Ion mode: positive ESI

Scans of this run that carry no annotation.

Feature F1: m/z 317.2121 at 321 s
93.0697 6
121.0694 6
149.1086 7
161.1308 7
177.1125 7
189.1268 9
191.1241 12
207.0300 7
209.0092 10
225.1025 6
253.1972 7
254.1997 7
260.1178 7
263.2364 11
271.2021 11
281.2490 7
283.1403 6
299.1986 7
299.2508 12
314.1953 7
315.1895 8
317.2084 100

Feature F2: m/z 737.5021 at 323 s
95.0857 1
99.0561 1
140.0802 1
173.1437 1
184.0733 1
190.0932 1
255.7565 1
272.1072 1
298.1566 1
305.1744 1
309.2102 1
311.2239 1
326.2470 1
389.1934 1
575.3130 1
578.2376 1
702.3801 1
733.4173 1
734.4832 1
735.4075 2
735.4387 2
737.5015 100

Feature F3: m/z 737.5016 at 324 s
118.0888 1
125.0984 1
184.0737 1
189.1181 1
227.1333 1
353.2309 1
401.2241 1
464.2923 1
471.3022 1
483.2793 1
488.7395 1
511.3052 1
581.3488 1
595.2712 1
619.3813 1
699.4186 1
723.3932 1
734.4116 1
734.5542 1
735.4042 1
735.4741 1
737.5022 100

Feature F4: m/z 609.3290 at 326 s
86.1065 4
115.0763 4
125.0967 5
145.1044 4
163.1109 4
209.1516 4
211.0914 3
227.1240 6
227.1672 4
321.2018 4
333.2339 3
357.1512 3
421.2231 16
428.3772 4
437.2169 5
438.2199 5
591.3441 5
606.2881 3
606.3281 4
606.3676 4
607.3417 13
609.3240 100

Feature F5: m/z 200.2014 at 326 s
88.0762 10
97.0622 9
105.0306 9
107.0814 5
154.1192 7
200.2027 100

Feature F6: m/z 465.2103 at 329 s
123.0424 4
125.0949 7
127.1124 5
194.1301 5
252.1252 5
259.1761 5
277.0051 8
307.2520 5
349.2253 4
385.2937 100
386.2975 22
419.1756 14
420.1807 7
433.1624 4
437.1837 11
438.1853 8
441.1696 5
442.1906 10
458.1666 5
462.2880 6
463.2585 8
463.3286 8

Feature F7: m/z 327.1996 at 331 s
91.0539 76
106.0646 47
107.0853 71
113.1351 42
159.0214 58
163.1089 44
171.0131 66
179.0716 42
185.0231 83
185.1421 39
187.1459 39
209.0611 39
218.1556 51
233.1042 41
240.1477 46
260.1353 44
268.2638 100
293.2133 51
296.1561 44
297.1086 44
308.2968 47
309.1973 46

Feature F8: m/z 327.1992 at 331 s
85.1013 38
91.0586 72
92.0600 45
94.0723 44
109.1009 86
125.0054 64
141.1041 39
153.0003 52
154.0923 42
171.0126 45
177.0932 42
181.1219 38
185.0261 64
186.0290 45
199.0450 100
205.1954 38
211.1459 38
213.1620 42
215.1268 52
223.1607 44
309.2925 84
312.2188 47

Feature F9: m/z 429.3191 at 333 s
89.0588 12
93.0720 12
95.0830 9
107.0830 7
109.0654 7
118.0701 7
161.1333 7
165.0933 8
171.1006 9
175.1328 8
182.1309 6
240.1246 10
270.1914 7
271.2078 7
325.2080 8
404.1950 9
405.7169 8
409.3697 8
411.2715 7
427.3123 16
427.3600 9
429.3182 100

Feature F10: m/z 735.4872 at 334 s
97.0624 2
128.0645 2
153.0798 2
164.0677 2
199.1348 2
239.1602 2
341.2779 5
342.2686 2
369.2232 3
385.2931 3
401.1660 3
419.1887 4
421.2231 4
437.1856 3
509.2695 3
527.3127 2
549.3379 3
696.3745 2
732.4444 5
733.4097 5
733.5005 3
735.4875 100

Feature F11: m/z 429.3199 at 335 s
159.0771 8
175.1302 7
203.1304 10
213.1601 7
219.1227 6
225.1158 12
274.1908 6
275.8028 7
277.1652 6
293.2031 8
354.1901 7
359.2535 6
403.1992 8
404.2003 8
409.3187 9
412.6771 11
414.3199 7
422.1891 8
427.1277 10
427.2888 13
427.3218 19
429.3164 100

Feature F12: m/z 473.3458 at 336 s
99.0817 12
109.1025 12
115.0757 15
117.0949 19
147.1172 11
157.1213 14
173.0958 9
175.1423 12
199.1453 8
209.1551 14
215.1683 8
233.1595 17
277.2135 9
285.1913 9
403.2034 13
437.3375 12
439.3227 8
453.2650 8
455.3101 19
457.3023 10
471.3397 21
473.3470 100

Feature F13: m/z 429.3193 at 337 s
91.0551 12
117.0920 16
141.0917 11
146.1118 11
161.0968 14
175.1310 10
177.0907 8
207.1482 7
209.1175 7
215.1291 9
217.1991 8
230.1306 9
233.1717 13
237.1353 7
247.1392 8
251.2533 7
409.2476 7
411.3231 7
411.3594 14
413.2700 8
427.2917 11
429.3164 100

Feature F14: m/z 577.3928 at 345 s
123.0788 1
133.0872 2
155.1093 1
177.1140 2
179.0871 1
197.1302 1
256.1523 1
313.2718 1
314.2772 1
353.2350 1
407.2462 1
437.2381 1
495.3907 7
496.3889 3
534.6113 1
543.4033 1
561.3752 1
574.3621 1
575.2833 11
575.3293 4
575.4217 1
577.3925 100

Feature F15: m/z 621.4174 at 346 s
245.9371 13
247.9285 8
248.9155 6
267.9405 8
269.9363 9
287.9450 6
289.9454 7
309.9519 7
311.9484 6
329.9586 8
331.9519 8
351.9580 8
393.9711 11
413.9760 6
415.9746 9
455.9857 11
475.9934 13
477.9902 17
540.0058 42
558.0153 17
619.3130 27
621.4188 100

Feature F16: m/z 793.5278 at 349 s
125.0971 5
143.1089 3
155.1061 3
157.1233 3
227.1291 3
277.1807 3
305.1248 2
379.2404 3
451.2644 3
469.2384 3
510.2630 2
693.4291 5
693.4774 21
694.4963 5
695.4824 2
789.4377 5
790.5009 4
790.5381 3
791.0071 3
791.3966 6
791.5065 4
793.5272 100

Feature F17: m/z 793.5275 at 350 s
93.0738 2
95.0502 2
123.0793 2
145.1046 2
175.1147 2
215.1492 2
221.1173 2
227.1277 3
239.0890 3
351.1847 3
409.2454 2
617.3710 2
674.3566 2
675.4634 4
679.4105 2
693.4704 9
694.4838 4
734.7488 2
789.5904 2
790.4863 3
791.9960 2
793.5263 100

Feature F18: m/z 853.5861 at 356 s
159.1141 1
173.1171 1
177.1085 1
184.0739 1
191.0467 1
193.1058 1
378.2249 1
488.9546 1
509.3206 1
514.2396 1
683.4338 1
849.5383 1
849.6292 1
850.4692 1
850.6030 1
850.6477 1
851.5506 1
851.6083 1
851.7031 1
853.5867 100

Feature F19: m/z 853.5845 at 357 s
117.0903 1
163.1080 1
184.0759 1
227.1278 2
245.1378 1
295.2622 1
415.2303 1
489.2076 1
704.4541 1
840.4461 1
849.6259 1
850.4778 1
850.6283 2
851.4371 1
851.4752 1
851.5600 1
851.6167 1
853.5861 100

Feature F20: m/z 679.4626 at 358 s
99.0801 4
105.0713 4
133.0830 4
181.0878 4
183.1186 4
187.1205 4
191.1466 5
197.2282 6
207.0956 4
341.2152 20
341.2493 4
342.2171 7
359.2221 19
360.2351 6
363.2141 4
385.1748 5
438.7441 4
659.4130 4
665.4585 4
677.4102 12
677.4729 11
679.4604 100

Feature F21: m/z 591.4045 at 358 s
85.1003 5
117.0884 3
125.0967 4
135.1155 4
145.0986 5
147.1146 3
155.0968 6
177.1125 8
195.0950 5
227.1790 4
241.1561 4
371.2473 4
411.3224 3
414.7621 4
425.2731 4
469.2839 4
575.3768 4
588.4567 5
588.5160 4
589.3723 6
589.4268 8
591.4055 100

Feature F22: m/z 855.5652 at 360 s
851.6121 5
853.5860 83
855.5656 100

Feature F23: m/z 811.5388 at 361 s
89.0617 1
115.0792 1
177.1204 1
231.1276 1
247.0756 1
291.1975 1
313.2757 1
395.2398 1
469.3278 1
517.0590 1
807.4822 1
807.5923 3
808.5774 2
809.4083 1
809.4888 1
809.5447 1
809.6000 1
811.5393 100

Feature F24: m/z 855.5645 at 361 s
851.6145 5
852.5233 2
852.5702 9
853.4537 3
853.4922 2
853.5847 35
855.5660 100

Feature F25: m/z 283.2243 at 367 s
84.0889 6
95.0885 5
96.0869 6
97.1038 11
135.1185 4
136.1184 6
137.0953 5
140.1143 5
166.0807 4
166.1256 5
183.0761 6
227.1289 3
234.0825 4
241.0429 3
245.2438 7
247.1387 6
250.9602 4
263.2443 6
264.2593 5
265.2281 5
279.1076 3
283.2263 100

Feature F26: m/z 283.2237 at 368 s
81.0752 8
83.0838 11
84.0428 7
97.1024 12
99.0437 6
99.1133 5
107.0841 6
111.0751 9
123.0824 7
135.1175 7
137.1239 7
149.1458 8
168.1205 13
168.1441 10
171.0677 12
185.1555 6
211.0892 9
214.1315 6
242.1067 9
263.0849 5
267.2279 6
283.2260 100

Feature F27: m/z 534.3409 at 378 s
89.0587 8
102.0685 2
133.0874 6
135.0989 2
141.1662 2
155.0993 3
166.0917 1
177.1124 6
179.1195 1
188.1039 1
199.1300 2
221.1385 4
251.0801 2
353.2182 2
457.3514 5
523.3473 3
523.8383 2
531.3267 6
531.3727 2
531.8359 5
532.3615 7
534.3374 100

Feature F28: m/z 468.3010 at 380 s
80.0542 2
85.1019 4
89.0606 12
102.0679 4
124.0799 4
133.0853 17
146.0945 2
155.1000 5
166.0911 2
177.1127 10
199.1260 3
210.1181 2
221.1358 4
254.1476 2
373.2152 2
373.7134 2
391.3394 2
457.3073 2
465.2912 12
465.7925 11
466.2982 7
468.2987 100

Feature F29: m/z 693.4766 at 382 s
690.5323 1
693.4766 100

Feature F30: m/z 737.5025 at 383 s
733.5542 1
737.5024 100

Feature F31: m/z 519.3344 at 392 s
517.3709 100
519.3315 36

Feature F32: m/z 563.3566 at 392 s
560.8549 7
561.3969 100
563.3589 58

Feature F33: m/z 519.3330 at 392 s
516.3255 8
517.3713 100
519.3341 62

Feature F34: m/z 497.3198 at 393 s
85.1005 4
89.0618 3
115.0780 2
133.0856 7
135.1039 2
141.1602 2
177.1124 6
184.0717 3
221.1361 2
232.1317 3
257.2510 4
327.1998 2
477.3365 2
494.3140 8
494.8107 12
495.3211 44
497.3189 100

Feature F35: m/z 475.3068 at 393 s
89.0608 7
117.0910 5
141.1635 4
175.1340 5
177.1133 4
472.2929 4
472.8032 6
473.3455 100
475.3065 90

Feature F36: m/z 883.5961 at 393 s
89.0584 1
99.0462 1
141.1673 1
189.1658 1
257.2469 1
277.0927 1
321.2357 1
363.2126 1
437.2181 1
438.3826 1
485.3272 1
509.3224 1
533.3452 1
553.3798 1
561.3337 1
835.5589 1
879.5112 1
879.6388 4
880.5375 1
880.6183 1
881.5850 3
883.5967 100

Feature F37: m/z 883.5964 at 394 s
89.0604 1
141.1646 1
142.1677 1
227.1307 1
228.1387 1
321.2350 1
411.3632 1
429.2880 1
879.4969 1
879.6037 3
879.6466 2
879.7278 1
880.5324 1
880.6207 2
880.6951 1
881.4976 1
881.5792 3
882.0524 1
883.5969 100

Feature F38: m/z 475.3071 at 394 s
85.0997 9
89.0599 5
115.0734 5
133.0852 7
137.1087 6
141.1632 3
177.1097 5
191.1808 5
209.1874 9
249.1828 5
472.2928 5
472.3693 4
473.3444 83
475.3073 100

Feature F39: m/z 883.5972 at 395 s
123.1174 1
167.0984 1
255.2334 1
321.2426 2
329.1203 1
405.3307 1
434.3569 1
533.2984 1
551.3651 1
582.4073 1
611.6962 1
879.6339 4
880.4368 1
880.5280 1
880.6117 2
880.6989 1
881.4692 1
881.5969 4
883.5977 100

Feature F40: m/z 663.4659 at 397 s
111.0813 1
117.0884 1
184.0729 2
363.2304 1
363.2654 1
415.2338 1
500.3925 1
660.4225 1
660.4861 2
661.4053 2
661.4782 3
663.4658 100

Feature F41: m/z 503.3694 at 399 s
79.0634 10
87.0465 11
89.0605 7
99.0802 22
108.0863 50
115.0742 10
117.0904 73
118.0951 17
137.1066 49
146.1124 19
157.1244 15
166.1275 43
175.1331 79
204.1536 23
233.1747 40
291.2096 10
349.2586 14
443.3296 7
485.3563 8
500.3469 10
501.3431 100
501.3892 22

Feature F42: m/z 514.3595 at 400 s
81.0318 70
99.0791 12
115.0764 24
117.0920 100
157.1032 50
175.1332 38
186.1246 75
215.1473 17
233.1765 31
244.1659 30
273.1920 11
291.2214 22
331.2096 10
389.2536 21
390.2523 12
447.3003 28
448.3010 12
453.3365 13
505.3371 53
512.3491 11
512.4130 10
514.3661 13

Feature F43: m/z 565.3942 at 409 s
81.0316 61
99.0804 43
117.0921 100
150.0929 33
157.1047 52
161.1182 52
175.1323 66
179.1150 66
186.1233 52
208.1368 43
215.1456 51
219.1597 35
233.1755 60
244.1623 29
266.1793 34
375.2304 27
389.2505 36
433.2786 23
491.3141 31
549.3647 33
562.3663 77
563.3576 51

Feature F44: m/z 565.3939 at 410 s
81.0298 33
99.0815 18
103.0757 31
117.0924 83
150.0939 22
157.1026 37
157.1207 23
175.1341 50
179.1173 100
186.1237 96
199.1341 21
208.1344 45
215.1422 29
233.1698 29
234.1904 21
375.2270 19
389.2478 20
433.2721 17
505.3366 19
549.3592 17
562.4003 55
563.3635 42

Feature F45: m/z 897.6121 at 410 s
176.1546 1
177.1113 1
184.0712 1
213.0482 1
227.1963 1
252.1248 1
386.2936 1
426.2070 1
443.3056 1
451.2923 1
461.1858 1
480.7697 1
558.3436 1
881.5607 1
893.5269 1
893.5955 1
893.6702 2
894.5792 1
894.6726 1
895.5015 1
895.5995 1
897.6116 100

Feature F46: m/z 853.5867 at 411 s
184.0726 1
200.2104 1
291.2147 1
355.2831 1
567.3336 1
849.2818 1
849.5032 1
849.5349 1
849.5858 1
849.6448 2
850.5605 1
850.6384 1
851.5257 2
851.5737 2
853.5865 100

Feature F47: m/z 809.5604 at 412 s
177.1156 1
355.2891 1
805.5392 1
805.6075 2
806.5293 1
806.6168 1
807.4528 1
807.5383 1
809.5591 100

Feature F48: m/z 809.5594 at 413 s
355.2784 1
805.5106 1
805.6058 2
806.5494 1
806.5936 1
807.5081 1
809.5590 100

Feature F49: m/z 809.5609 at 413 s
151.1076 1
184.0759 1
199.2022 1
355.2762 1
395.3710 1
805.6146 1
806.4696 1
806.5342 1
807.4901 1
807.5399 1
807.6892 1
809.5588 100

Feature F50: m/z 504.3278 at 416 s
89.0604 9
102.0670 1
133.0869 5
155.0997 4
168.1057 2
177.1097 4
188.1009 3
210.1125 3
221.1393 1
232.1335 3
254.1470 3
265.1606 2
276.1593 2
395.2266 2
493.3376 4
493.8379 2
494.3582 2
501.3274 9
501.3751 26
501.8239 5
502.3796 15
504.3281 100

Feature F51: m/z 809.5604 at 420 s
805.6122 1
809.5598 100

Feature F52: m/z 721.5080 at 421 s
718.5590 1
721.5074 100

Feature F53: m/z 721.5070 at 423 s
718.5569 1
721.5067 100

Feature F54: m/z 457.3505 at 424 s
173.1329 1
421.3463 2
437.3419 3
439.3557 3
455.3521 23
457.3497 100

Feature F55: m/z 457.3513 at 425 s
421.3495 3
422.3474 1
437.3471 2
438.3473 1
439.3563 3
440.3586 1
455.3513 22
457.3505 100

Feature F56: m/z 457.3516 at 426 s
187.1493 1
421.3479 4
422.3517 2
437.3409 2
439.3581 7
440.3636 2
455.3508 20
457.3509 100

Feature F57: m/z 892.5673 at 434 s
89.0595 3
133.0847 1
177.1077 1
221.1419 2
233.0732 1
243.1488 1
283.2649 1
287.1750 1
325.2713 1
334.3184 1
357.3352 1
441.3362 2
859.5440 1
881.5740 1
882.0996 1
888.5466 1
888.6204 1
889.4811 1
889.5500 4
890.0827 14
890.5875 15
892.5656 100

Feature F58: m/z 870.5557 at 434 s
89.0623 2
111.0731 1
124.0842 1
133.0874 3
161.1206 1
177.1108 1
178.1190 1
221.1399 1
265.1747 1
325.2740 1
385.3451 1
431.3452 1
789.4099 1
837.5596 1
838.0529 1
860.5663 1
866.5569 1
867.5461 1
867.6036 3
868.0704 12
868.5762 15
870.5522 100

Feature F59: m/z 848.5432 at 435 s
89.0610 2
124.0780 1
133.0856 4
177.1152 2
221.1463 1
243.1439 1
298.1716 1
313.3095 1
314.3167 1
353.2185 1
366.2659 1
367.2115 1
377.2097 1
837.5375 1
838.0511 2
844.5820 1
845.0184 1
845.5493 2
846.0595 15
846.4169 1
846.5650 16
848.5399 100

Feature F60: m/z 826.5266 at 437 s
89.0595 1
133.0848 2
177.1142 1
221.1379 1
309.1913 1
793.5269 1
794.0242 1
794.5365 1
815.5335 1
816.5362 1
823.5230 1
823.5761 3
824.0484 18
824.5499 19
826.5256 100

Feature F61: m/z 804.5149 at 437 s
89.0597 1
117.0898 1
133.0849 3
177.1110 2
184.0742 2
221.1397 1
243.1529 1
313.3076 1
772.0153 1
772.5182 1
794.0292 2
801.5127 1
802.0358 19
802.5367 17
804.5135 100

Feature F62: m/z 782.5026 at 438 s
87.0444 1
89.0607 3
117.0895 2
133.0848 3
144.0785 1
177.1121 2
199.1247 1
221.1375 3
243.1507 1
265.1691 1
313.3065 1
333.1873 1
377.2143 1
771.5077 1
772.0078 1
779.5473 3
780.0173 13
780.5236 14
782.5004 100

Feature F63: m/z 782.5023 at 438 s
87.0437 1
89.0609 2
117.0907 1
133.0858 3
177.1129 3
199.1238 1
221.1385 2
243.1510 1
265.1651 1
313.3112 1
749.4998 2
750.0049 1
771.5085 2
772.0101 1
772.5082 1
779.5042 1
779.5455 3
780.0221 19
780.5253 19
782.5008 100
